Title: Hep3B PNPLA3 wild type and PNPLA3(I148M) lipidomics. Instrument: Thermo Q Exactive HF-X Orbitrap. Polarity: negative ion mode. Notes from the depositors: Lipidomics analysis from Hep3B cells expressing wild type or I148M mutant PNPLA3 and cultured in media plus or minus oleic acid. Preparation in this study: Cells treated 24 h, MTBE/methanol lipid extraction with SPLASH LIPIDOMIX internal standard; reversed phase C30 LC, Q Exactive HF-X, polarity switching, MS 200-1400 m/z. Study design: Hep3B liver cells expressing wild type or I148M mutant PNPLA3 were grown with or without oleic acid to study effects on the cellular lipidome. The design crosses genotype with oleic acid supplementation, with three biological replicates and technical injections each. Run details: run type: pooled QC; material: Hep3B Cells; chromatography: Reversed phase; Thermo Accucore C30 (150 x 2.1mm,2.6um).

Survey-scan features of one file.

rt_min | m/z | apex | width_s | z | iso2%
18.42 | 710.471 | 1.0e5 | 8 | 2 | -
18.42 | 942.718 | 7.2e4 | 23 | 1 | -
18.42 | 1511.917 | 6.6e4 | 8 | 1 | 38
18.42 | 955.710 | 4.5e4 | 16 | 1 | -
18.44 | 1383.933 | 1.2e5 | 9 | 1 | 33
18.44 | 239.059 | 9.8e4 | 6 | - | -
18.44 | 842.665 | 5.9e4 | 7 | 1 | -
18.46 | 1988.496 | 2.6e5 | 5 | 1 | -
18.46 | 1039.795 | 2.0e5 | 6 | 1 | 26
18.46 | 1987.495 | 9.8e4 | 5 | - | -
18.46 | 223.028 | 8.2e4 | 10 | - | -
18.46 | 243.123 | 4.1e4 | 4 | - | -
18.47 | 249.030 | 5.5e4 | 26 | - | -
18.49 | 888.726 | 1.7e5 | 20 | 1 | -
18.49 | 820.741 | 6.9e4 | 4 | - | -
18.49 | 727.600 | 5.4e4 | 7 | - | -
18.49 | 738.583 | 4.7e4 | 88 | - | -
18.49 | 757.647 | 4.4e4 | 10 | - | -
18.52 | 537.525 | 2.2e5 | 111 | 1 | 12
18.52 | 1469.945 | 1.2e5 | 9 | 1 | -
18.52 | 1450.974 | 9.7e4 | 8 | 1 | -
18.53 | 846.756 | 4.6e4 | 10 | 1 | -
18.53 | 723.478 | 4.1e4 | 10 | 2 | -
18.55 | 1409.950 | 1.6e5 | 8 | 1 | 49
18.55 | 848.675 | 6.6e4 | 25 | - | -
18.55 | 670.628 | 4.9e4 | 4 | - | -
18.56 | 748.645 | 3.1e5 | 4 | 1 | 12
18.56 | 795.636 | 5.0e4 | 52 | - | -
18.59 | 1345.917 | 1.1e5 | 11 | 1 | 30
18.59 | 874.692 | 4.8e4 | 17 | - | -
18.61 | 1393.916 | 8.4e4 | 12 | 1 | -
18.62 | 891.689 | 5.0e4 | 20 | - | -
18.64 | 712.638 | 1.3e5 | 5 | - | -
18.64 | 739.658 | 9.6e4 | 5 | 1 | -
18.64 | 1498.980 | 5.4e4 | 12 | - | -
18.64 | 676.661 | 4.8e4 | 5 | - | -
18.65 | 916.702 | 1.2e5 | 32 | 1 | -
18.65 | 239.059 | 8.4e4 | 6 | - | -
18.67 | 1435.969 | 9.6e4 | 9 | 1 | 49
18.67 | 698.973 | 7.7e4 | 8 | - | -
18.68 | 1419.930 | 2.6e5 | 11 | 1 | -
18.68 | 1487.918 | 9.2e4 | 11 | 1 | 48
18.68 | 737.581 | 9.2e4 | 133 | - | -
18.68 | 1497.975 | 6.7e4 | 14 | - | -
18.68 | 1555.905 | 5.4e4 | 10 | 1 | 58
18.70 | 890.687 | 9.3e4 | 19 | - | -
18.71 | 698.471 | 9.1e4 | 8 | - | -
18.71 | 462.323 | 4.3e4 | 67 | - | -
18.73 | 248.889 | 5.4e4 | 30 | - | -
18.77 | 735.582 | 2.1e5 | 156 | - | -
18.77 | 859.588 | 1.9e5 | 83 | 1 | -
18.77 | 1513.933 | 1.3e5 | 9 | 1 | 49
18.77 | 552.544 | 8.5e4 | 82 | - | -
18.77 | 473.282 | 7.9e4 | 22 | 1 | -
18.77 | 839.619 | 6.3e4 | 47 | 1 | -
18.77 | 1011.812 | 5.5e4 | 22 | - | -
18.77 | 820.740 | 4.6e4 | 6 | 1 | -
18.79 | 1473.977 | 2.7e5 | 13 | 1 | -
18.79 | 747.616 | 1.9e5 | 139 | - | -
18.79 | 1581.920 | 8.1e4 | 9 | 1 | 48
18.79 | 715.613 | 7.9e4 | 160 | - | -
18.79 | 846.756 | 5.6e4 | 4 | 1 | -
18.80 | 711.479 | 1.3e5 | 10 | 2 | -
18.80 | 834.756 | 1.0e5 | 5 | 1 | -
18.82 | 551.541 | 2.0e5 | 108 | - | -
18.82 | 856.680 | 8.0e4 | 6 | - | -
18.82 | 861.593 | 4.9e4 | 83 | - | -
18.82 | 1649.909 | 4.7e4 | 10 | 1 | -
18.83 | 239.059 | 8.3e4 | 6 | - | -
18.85 | 736.585 | 1.3e5 | 108 | - | -
18.85 | 223.028 | 7.6e4 | 8 | - | -
18.85 | 313.078 | 5.7e4 | 6 | - | -
18.85 | 595.568 | 4.4e4 | 49 | - | -
18.86 | 1385.948 | 1.1e5 | 10 | 1 | 32
18.88 | 724.487 | 8.7e4 | 8 | 1 | -
18.89 | 1471.962 | 2.8e5 | 9 | 1 | -
18.89 | 1607.935 | 5.0e4 | 10 | 1 | 60
18.91 | 1539.949 | 9.0e4 | 11 | 1 | 37
18.91 | 724.683 | 5.8e4 | 7 | 1 | -
18.94 | 1411.964 | 2.4e5 | 9 | 1 | 47
18.95 | 724.989 | 7.7e4 | 11 | - | -
18.95 | 967.845 | 5.2e4 | 4 | - | -
18.95 | 248.891 | 4.9e4 | 6 | - | -
18.95 | 1433.945 | 4.7e4 | 11 | 1 | -
18.98 | 1476.998 | 2.1e5 | 21 | - | -
18.98 | 1498.980 | 4.3e4 | 7 | - | -
19.03 | 1437.981 | 2.2e5 | 9 | 1 | 42
19.04 | 1395.930 | 6.2e4 | 12 | - | -
19.04 | 1499.988 | 5.0e4 | 20 | 1 | -
19.04 | 1347.931 | 4.5e4 | 10 | 1 | -
19.06 | 1373.948 | 2.3e5 | 11 | 1 | -
19.06 | 1899.440 | 5.0e4 | 4 | - | -
19.06 | 761.605 | 4.0e4 | 38 | - | -
19.07 | 248.973 | 3.5e5 | 199 | - | -
19.07 | 1557.922 | 4.1e4 | 11 | 1 | -
19.08 | 1421.946 | 1.8e5 | 13 | 1 | -
19.08 | 846.756 | 1.2e5 | 9 | 1 | -
19.08 | 820.741 | 7.2e4 | 5 | 1 | -
19.08 | 699.480 | 5.4e4 | 11 | 2 | -
19.08 | 1396.934 | 4.4e4 | 15 | - | -
19.10 | 822.756 | 1.1e5 | 4 | 1 | -
19.11 | 848.771 | 3.6e5 | 5 | 1 | 19
19.11 | 916.758 | 5.2e4 | 5 | 1 | -
19.13 | 1489.936 | 6.7e4 | 15 | - | -
19.13 | 1509.932 | 4.0e4 | 9 | 1 | -
19.14 | 713.620 | 9.5e4 | 59 | - | -
19.16 | 1515.949 | 1.3e5 | 10 | 1 | 49
19.16 | 712.487 | 1.2e5 | 11 | 2 | -
19.16 | 1583.936 | 7.8e4 | 12 | 1 | 62
19.17 | 223.028 | 1.2e5 | 4 | - | -
19.17 | 239.059 | 1.0e5 | 5 | - | -
19.17 | 482.336 | 4.5e4 | 41 | - | -
19.19 | 1475.992 | 2.8e5 | 24 | - | -
19.19 | 244.901 | 7.8e4 | 105 | - | -
19.19 | 1490.939 | 4.9e4 | 16 | - | -
19.20 | 299.919 | 3.0e5 | 73 | - | -
19.20 | 566.560 | 9.8e4 | 38 | 1 | -
19.22 | 293.176 | 2.8e5 | 203 | - | -
19.22 | 455.411 | 6.0e4 | 37 | - | -
19.23 | 499.435 | 2.2e5 | 92 | - | -
19.23 | 583.530 | 2.1e5 | 91 | - | -
19.23 | 725.495 | 1.2e5 | 11 | 2 | -
19.23 | 1609.951 | 6.8e4 | 10 | 1 | 67
19.23 | 569.514 | 6.2e4 | 16 | 1 | -
19.25 | 1473.977 | 3.7e5 | 11 | 1 | -
19.25 | 1541.964 | 1.5e5 | 9 | 1 | 44
19.25 | 481.332 | 9.5e4 | 67 | - | -
19.25 | 612.564 | 7.0e4 | 26 | - | -
19.25 | 610.562 | 5.1e4 | 23 | - | -
19.25 | 1677.939 | 4.4e4 | 8 | 1 | -
19.25 | 597.546 | 4.1e4 | 30 | - | -
19.26 | 555.498 | 2.8e5 | 90 | - | -
19.26 | 708.689 | 7.9e4 | 5 | 1 | -
19.26 | 862.685 | 6.5e4 | 5 | 1 | -
19.26 | 383.353 | 4.5e4 | 33 | - | -
19.26 | 1974.459 | 4.3e4 | 4 | - | -
19.28 | 565.556 | 2.1e5 | 81 | - | -
19.28 | 1294.127 | 5.9e4 | 6 | 1 | -
19.29 | 1387.964 | 5.8e4 | 10 | 1 | -
19.32 | 214.484 | 5.3e4 | 9 | - | -
19.34 | 1413.980 | 1.6e5 | 13 | 1 | 44
19.34 | 1479.015 | 1.5e5 | 12 | - | -
19.34 | 313.078 | 5.8e4 | 6 | - | -
19.34 | 299.259 | 4.0e4 | 85 | - | -
19.37 | 248.972 | 3.4e5 | 12 | - | -
19.37 | 248.891 | 7.9e4 | 29 | - | -
19.38 | 1439.996 | 2.0e5 | 9 | 1 | 50
19.38 | 1478.009 | 1.8e5 | 13 | - | -
19.38 | 248.888 | 1.1e5 | 26 | - | -
19.40 | 556.501 | 1.2e5 | 92 | - | -
19.40 | 250.109 | 7.1e4 | 13 | - | -
19.40 | 248.941 | 4.9e4 | 19 | - | -
19.40 | 1461.978 | 4.9e4 | 10 | 1 | -
19.40 | 215.128 | 4.5e4 | 55 | - | -
19.41 | 248.884 | 7.7e4 | 16 | - | -
19.41 | 848.772 | 7.5e4 | 5 | 1 | -
19.41 | 822.756 | 7.3e4 | 5 | 1 | -
19.41 | 724.873 | 4.2e4 | 20 | - | -
19.42 | 248.972 | 3.6e5 | 10 | - | -
19.42 | 580.576 | 7.3e4 | 86 | - | -
19.44 | 1467.014 | 5.3e4 | 9 | - | -
19.44 | 650.869 | 4.2e4 | 17 | - | -
19.46 | 248.985 | 4.3e4 | 4 | - | -
19.47 | 1592.376 | 5.9e4 | 5 | 1 | 57
19.47 | 1014.831 | 4.0e4 | 20 | - | -
19.50 | 1375.963 | 1.5e5 | 11 | 1 | -
19.50 | 975.909 | 4.6e4 | 4 | 1 | -
19.50 | 1466.011 | 4.5e4 | 12 | - | -
19.51 | 995.877 | 1.8e5 | 5 | 1 | 26
19.54 | 1450.981 | 2.0e5 | 13 | - | -
19.54 | 1517.964 | 7.5e4 | 13 | 1 | -
19.56 | 579.572 | 1.6e5 | 107 | - | -
19.56 | 1377.970 | 5.5e4 | 12 | - | -
19.56 | 229.906 | 4.8e4 | 96 | - | -
19.59 | 1475.992 | 2.4e5 | 11 | 1 | -
19.60 | 713.495 | 6.4e4 | 14 | 2 | -
19.60 | 1611.965 | 4.9e4 | 11 | 1 | -
19.62 | 726.502 | 8.3e4 | 12 | 2 | -
19.62 | 288.140 | 4.0e4 | 67 | - | -
19.63 | 1543.979 | 7.0e4 | 10 | 1 | 51
19.63 | 236.105 | 7.0e4 | 115 | - | -
19.63 | 457.388 | 6.8e4 | 41 | - | -
19.65 | 330.993 | 6.3e4 | 10 | - | -
19.65 | 1013.826 | 5.1e4 | 33 | - | -
19.66 | 222.878 | 1.8e5 | 16 | - | -
19.66 | 407.169 | 8.6e4 | 39 | - | -
19.66 | 221.878 | 7.4e4 | 27 | - | -
19.66 | 874.788 | 5.1e4 | 8 | - | -
19.66 | 212.965 | 4.4e4 | 11 | - | -
19.66 | 636.638 | 4.1e4 | 49 | - | -
19.68 | 848.771 | 2.3e5 | 5 | 1 | -
19.68 | 204.970 | 2.1e5 | 27 | - | -
19.68 | 332.922 | 1.4e5 | 15 | - | -
19.68 | 372.901 | 5.9e4 | 7 | - | -
19.68 | 265.951 | 5.4e4 | 33 | - | -
19.68 | 376.904 | 5.3e4 | 16 | - | -
19.69 | 334.997 | 1.5e5 | 35 | - | -
19.69 | 362.941 | 1.4e5 | 13 | - | -
19.69 | 304.914 | 8.0e4 | 19 | - | -
19.69 | 464.955 | 5.4e4 | 34 | - | -
19.69 | 371.901 | 5.4e4 | 11 | - | -
19.69 | 384.950 | 4.5e4 | 11 | - | -
19.69 | 225.007 | 4.2e4 | 28 | - | -
19.70 | 248.885 | 2.1e5 | 10 | - | -
19.70 | 400.909 | 1.8e5 | 15 | - | -
19.70 | 248.975 | 1.8e5 | 12 | - | -
19.70 | 514.893 | 1.4e5 | 31 | - | -
19.70 | 430.069 | 1.0e5 | 55 | - | -
19.70 | 248.984 | 8.9e4 | 10 | - | -
19.70 | 462.880 | 6.6e4 | 33 | - | -
19.70 | 272.019 | 5.8e4 | 16 | - | -
19.70 | 356.144 | 5.2e4 | 15 | - | -
19.72 | 250.109 | 1.3e5 | 13 | - | -
19.72 | 348.954 | 1.3e5 | 35 | - | -
19.72 | 247.820 | 1.2e5 | 14 | - | -
19.72 | 239.059 | 8.3e4 | 15 | - | -
19.72 | 1481.028 | 7.9e4 | 11 | 1 | -
19.72 | 368.889 | 6.7e4 | 17 | - | -
19.72 | 357.011 | 6.3e4 | 36 | - | -
19.72 | 396.967 | 5.5e4 | 12 | - | -
19.72 | 206.942 | 4.3e4 | 25 | - | -
19.72 | 506.982 | 4.2e4 | 12 | - | -
19.73 | 238.932 | 1.6e5 | 34 | - | -
19.73 | 1442.010 | 1.1e5 | 11 | 1 | 40
19.73 | 1415.993 | 6.8e4 | 9 | 1 | -
19.75 | 446.906 | 2.2e5 | 34 | - | -
19.75 | 530.868 | 6.2e4 | 6 | - | -
19.76 | 308.916 | 5.9e4 | 21 | - | -
19.76 | 248.927 | 5.7e4 | 19 | - | -
19.76 | 298.957 | 5.7e4 | 27 | - | -
19.76 | 227.967 | 4.3e4 | 14 | - | -
19.76 | 651.630 | 4.1e4 | 10 | - | -
19.76 | 410.951 | 4.1e4 | 12 | - | -
19.78 | 306.919 | 1.8e5 | 33 | - | -
19.78 | 521.913 | 1.7e5 | 32 | - | -
19.78 | 374.907 | 1.3e5 | 32 | - | -
19.78 | 468.896 | 1.2e5 | 33 | - | -
19.78 | 436.877 | 6.6e4 | 20 | - | -
19.78 | 285.032 | 6.2e4 | 18 | - | -
19.78 | 231.985 | 4.9e4 | 37 | - | -
19.78 | 352.988 | 4.3e4 | 11 | - | -
19.78 | 418.959 | 4.0e4 | 4 | - | -
19.79 | 452.923 | 3.9e5 | 34 | 1 | -
19.79 | 470.972 | 1.2e5 | 30 | - | -
19.79 | 538.960 | 9.6e4 | 20 | - | -
19.79 | 401.925 | 6.2e4 | 31 | - | -
19.79 | 918.717 | 4.2e4 | 32 | - | -
19.81 | 1294.125 | 1.1e5 | 4 | 1 | 67
19.81 | 442.894 | 9.3e4 | 21 | - | -
19.81 | 513.451 | 8.8e4 | 68 | - | -
19.81 | 333.938 | 8.7e4 | 31 | - | -
19.81 | 582.880 | 8.5e4 | 20 | - | -
19.81 | 541.483 | 7.7e4 | 72 | - | -
19.81 | 297.059 | 5.5e4 | 31 | - | -
19.81 | 473.282 | 5.1e4 | 26 | - | -
19.81 | 532.942 | 4.7e4 | 14 | - | -
19.81 | 472.917 | 4.7e4 | 19 | - | -
19.82 | 556.881 | 5.7e4 | 19 | - | -
19.82 | 443.062 | 5.4e4 | 27 | - | -
19.82 | 578.869 | 5.3e4 | 7 | - | -
19.82 | 650.868 | 4.3e4 | 7 | - | -
19.84 | 572.924 | 4.2e4 | 12 | - | -
19.85 | 588.898 | 1.4e5 | 19 | - | -
19.85 | 656.885 | 1.2e5 | 10 | - | -
19.85 | 510.881 | 6.5e4 | 16 | - | -
19.87 | 813.598 | 2.6e5 | 10 | - | -
19.87 | 793.629 | 1.0e5 | 8 | 1 | -
19.87 | 798.606 | 5.4e4 | 5 | - | -
19.87 | 624.868 | 4.6e4 | 12 | - | -
19.87 | 859.588 | 4.3e4 | 8 | - | -
19.88 | 606.948 | 6.0e4 | 18 | - | -
19.90 | 248.980 | 8.0e4 | 7 | - | -
19.90 | 296.892 | 5.3e4 | 20 | - | -
19.90 | 744.598 | 4.9e4 | 71 | - | -
19.91 | 385.939 | 2.2e5 | 34 | - | -
19.91 | 249.036 | 1.9e5 | 10 | - | -
19.91 | 488.893 | 5.0e4 | 5 | - | -
19.91 | 1407.005 | 4.6e4 | 11 | - | -
19.91 | 645.151 | 4.4e4 | 26 | - | -
19.91 | 673.481 | 4.3e4 | 59 | - | -
19.93 | 249.029 | 2.0e5 | 12 | - | -
19.93 | 219.878 | 1.1e5 | 12 | - | -
19.93 | 639.593 | 9.0e4 | 66 | - | -
19.93 | 702.588 | 7.0e4 | 110 | - | -
19.93 | 294.179 | 6.5e4 | 66 | - | -
19.93 | 300.920 | 4.7e4 | 30 | - | -
19.93 | 1378.981 | 4.1e4 | 15 | - | -
19.93 | 248.714 | 4.0e4 | 17 | - | -
19.93 | 597.546 | 3.9e4 | 21 | - | -
19.94 | 1403.995 | 3.7e5 | 11 | 1 | 40
19.94 | 975.766 | 1.8e5 | 3 | 1 | -
19.94 | 248.980 | 1.3e5 | 6 | - | -
19.94 | 248.936 | 1.0e5 | 11 | - | -
19.94 | 373.049 | 5.3e4 | 9 | - | -
19.94 | 668.627 | 4.9e4 | 18 | - | -
19.94 | 210.969 | 4.5e4 | 11 | - | -
19.94 | 240.928 | 4.4e4 | 32 | - | -
19.94 | 228.963 | 4.2e4 | 26 | - | -
19.96 | 1478.007 | 1.5e5 | 14 | 1 | 78
19.96 | 224.880 | 8.3e4 | 21 | - | -
19.96 | 949.751 | 7.1e4 | 3 | - | -
19.96 | 727.510 | 5.0e4 | 12 | 2 | -
19.96 | 300.902 | 5.0e4 | 20 | - | -
19.96 | 727.600 | 4.7e4 | 22 | - | -
19.96 | 294.982 | 4.3e4 | 4 | - | -
19.96 | 297.047 | 4.2e4 | 23 | - | -
19.96 | 1493.967 | 4.0e4 | 6 | - | -
19.97 | 286.027 | 2.2e5 | 35 | - | -
19.97 | 528.470 | 1.5e5 | 90 | - | -
19.97 | 227.981 | 9.9e4 | 8 | - | -
19.97 | 430.929 | 6.7e4 | 35 | - | -
19.97 | 651.630 | 4.7e4 | 5 | - | -
19.97 | 1545.994 | 4.6e4 | 11 | 1 | -
19.97 | 498.917 | 4.4e4 | 24 | - | -
19.98 | 500.438 | 9.2e4 | 26 | - | -
19.98 | 394.892 | 5.1e4 | 32 | - | -
19.98 | 1377.978 | 5.0e4 | 12 | - | -
20.00 | 214.489 | 7.4e4 | 23 | - | -
20.00 | 1424.965 | 4.1e4 | 5 | - | -
20.01 | 527.467 | 3.8e5 | 90 | - | -
20.01 | 611.562 | 1.6e5 | 69 | - | -
20.01 | 584.533 | 1.2e5 | 64 | - | -
20.01 | 436.949 | 9.3e4 | 32 | - | -
20.01 | 667.623 | 6.0e4 | 51 | - | -
20.01 | 606.947 | 4.9e4 | 6 | - | -
20.01 | 678.686 | 4.2e4 | 13 | - | -
20.03 | 593.588 | 1.7e5 | 91 | 1 | -
20.03 | 859.587 | 5.7e4 | 6 | 1 | -
20.03 | 624.868 | 5.0e4 | 8 | - | -
20.03 | 794.632 | 4.5e4 | 5 | - | -
20.03 | 469.913 | 4.3e4 | 35 | - | -
20.03 | 462.323 | 3.9e4 | 10 | - | -
20.04 | 814.601 | 1.2e5 | 8 | - | -
20.04 | 797.603 | 1.0e5 | 7 | 1 | -
20.04 | 1482.038 | 6.9e4 | 10 | - | -
20.04 | 604.872 | 5.4e4 | 7 | - | -
20.06 | 719.586 | 6.0e4 | 6 | - | -
20.06 | 763.605 | 4.9e4 | 6 | - | -
20.06 | 578.869 | 4.7e4 | 5 | - | -
20.06 | 572.924 | 4.0e4 | 9 | - | -
20.07 | 504.936 | 2.3e5 | 12 | - | -
20.07 | 248.891 | 1.6e5 | 7 | - | -
20.07 | 556.881 | 5.5e4 | 6 | - | -
20.07 | 522.914 | 5.3e4 | 32 | - | -
20.07 | 273.980 | 4.1e4 | 49 | - | -
20.09 | 274.977 | 1.6e5 | 34 | - | -
20.09 | 536.884 | 1.5e5 | 32 | - | -
20.09 | 607.604 | 1.4e5 | 97 | - | -
20.09 | 402.985 | 1.3e5 | 34 | - | -
20.09 | 386.940 | 6.8e4 | 34 | - | -
20.09 | 440.419 | 6.1e4 | 16 | - | -
20.09 | 748.619 | 5.6e4 | 92 | - | -
20.09 | 367.961 | 5.4e4 | 27 | - | -
20.09 | 471.404 | 4.7e4 | 68 | - | -
20.09 | 410.951 | 4.0e4 | 9 | - | -
20.10 | 249.033 | 2.4e5 | 7 | - | -
20.10 | 248.988 | 7.3e4 | 13 | - | -
20.10 | 640.596 | 4.2e4 | 28 | - | -
20.12 | 248.993 | 6.3e4 | 7 | - | -
20.12 | 942.850 | 6.1e4 | 5 | - | -
20.12 | 435.894 | 5.8e4 | 35 | - | -
20.12 | 1007.897 | 5.6e4 | 13 | - | -
20.12 | 328.980 | 5.0e4 | 9 | - | -
20.13 | 248.936 | 7.4e4 | 9 | - | -
20.15 | 250.109 | 1.2e5 | 8 | - | -
20.15 | 247.819 | 1.1e5 | 8 | - | -
20.15 | 216.879 | 1.1e5 | 8 | - | -
20.15 | 979.787 | 4.4e4 | 4 | - | -
20.15 | 387.102 | 4.3e4 | 8 | - | -
20.16 | 951.766 | 1.6e5 | 7 | 1 | 23
20.16 | 925.751 | 1.3e5 | 6 | 1 | -
20.16 | 328.998 | 4.2e4 | 5 | - | -
20.18 | 429.151 | 4.9e4 | 24 | - | -
20.19 | 299.026 | 4.4e4 | 9 | - | -
20.21 | 211.097 | 6.3e4 | 91 | - | -
20.21 | 856.763 | 5.8e4 | 4 | - | -
20.21 | 257.052 | 4.0e4 | 7 | - | -
20.22 | 226.966 | 2.7e5 | 24 | 1 | 16
20.22 | 849.719 | 2.5e5 | 5 | 1 | 19
20.22 | 225.007 | 1.1e5 | 9 | - | -
20.22 | 242.176 | 6.5e4 | 11 | - | -
20.22 | 891.722 | 5.6e4 | 9 | 1 | 62
20.22 | 218.996 | 4.0e4 | 6 | - | -
20.24 | 268.954 | 5.7e4 | 10 | - | -
20.24 | 221.154 | 5.4e4 | 110 | - | -
20.24 | 217.000 | 4.8e4 | 6 | - | -
20.25 | 336.942 | 9.8e4 | 21 | 1 | -
20.25 | 1003.798 | 8.6e4 | 5 | 1 | -
20.25 | 215.005 | 7.6e4 | 9 | - | -
20.27 | 977.781 | 1.5e5 | 5 | 1 | -
20.30 | 207.088 | 6.5e4 | 46 | - | -
20.30 | 288.936 | 4.9e4 | 36 | - | -
20.30 | 224.999 | 3.9e4 | 50 | - | -
20.32 | 248.892 | 1.3e5 | 6 | - | -
20.32 | 498.153 | 4.9e4 | 81 | - | -
20.33 | 250.964 | 3.5e5 | 23 | - | -
20.33 | 359.071 | 7.6e4 | 24 | - | -
20.33 | 239.092 | 7.5e4 | 133 | - | -
20.33 | 250.116 | 5.0e4 | 8 | - | -
20.33 | 280.967 | 4.8e4 | 23 | - | -
